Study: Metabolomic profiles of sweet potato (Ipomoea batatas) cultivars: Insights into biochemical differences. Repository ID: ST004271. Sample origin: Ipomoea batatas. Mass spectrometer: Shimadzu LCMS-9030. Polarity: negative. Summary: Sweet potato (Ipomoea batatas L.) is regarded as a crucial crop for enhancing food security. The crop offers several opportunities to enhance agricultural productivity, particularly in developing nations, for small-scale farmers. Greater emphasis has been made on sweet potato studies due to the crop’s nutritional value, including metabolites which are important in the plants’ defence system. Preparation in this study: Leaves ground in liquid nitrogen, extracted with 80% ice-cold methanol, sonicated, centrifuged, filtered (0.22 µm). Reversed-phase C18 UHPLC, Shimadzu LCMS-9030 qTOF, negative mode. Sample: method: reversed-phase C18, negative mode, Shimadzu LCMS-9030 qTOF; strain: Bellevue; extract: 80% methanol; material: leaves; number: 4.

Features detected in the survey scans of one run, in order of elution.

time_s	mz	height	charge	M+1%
421	594.3980	1.2e3	-	-
421	679.3921	1.2e3	-	-
421	578.6212	1.2e3	-	-
421	384.2765	1.1e3	-	-
421	579.9119	8.1e2	-	-
421	662.2646	1.3e3	-	-
421	811.3469	1.1e3	-	-
421	507.2653	8.4e2	-	-
422	577.9377	2.0e3	-	-
422	578.5518	1.0e3	-	-
422	578.2349	9.1e2	-	-
422	661.2625	3.2e3	-	-
422	295.2280	8.4e2	-	-
422	578.1220	2.1e3	-	-
422	715.3694	9.4e2	-	-
422	578.1469	3.4e3	-	-
422	577.8657	1.8e3	-	-
422	594.4015	1.2e3	-	-
423	593.4085	2.2e3	-	-
423	577.5901	1.6e3	-	-
423	578.3776	8.6e2	-	-
423	433.2287	1.8e3	-	-
423	577.5690	1.4e3	-	-
423	593.4426	1.3e3	-	-
423	578.2069	1.3e3	-	-
423	577.6762	1.3e3	-	-
423	577.8467	8.2e2	-	-
424	577.4146	2.7e3	-	-
424	621.2603	8.5e2	-	-
424	499.2689	2.6e3	1	33
424	511.2086	1.3e3	-	-
424	650.2782	1.3e3	-	-
424	577.5009	8.4e2	-	-
425	632.3200	2.3e3	-	-
425	636.2622	2.4e3	-	-
425	766.5271	1.6e3	-	-
425	556.3009	1.1e3	-	-
425	531.3183	3.3e3	1	34
425	577.1429	2.5e3	-	-
425	577.4308	2.3e3	-	-
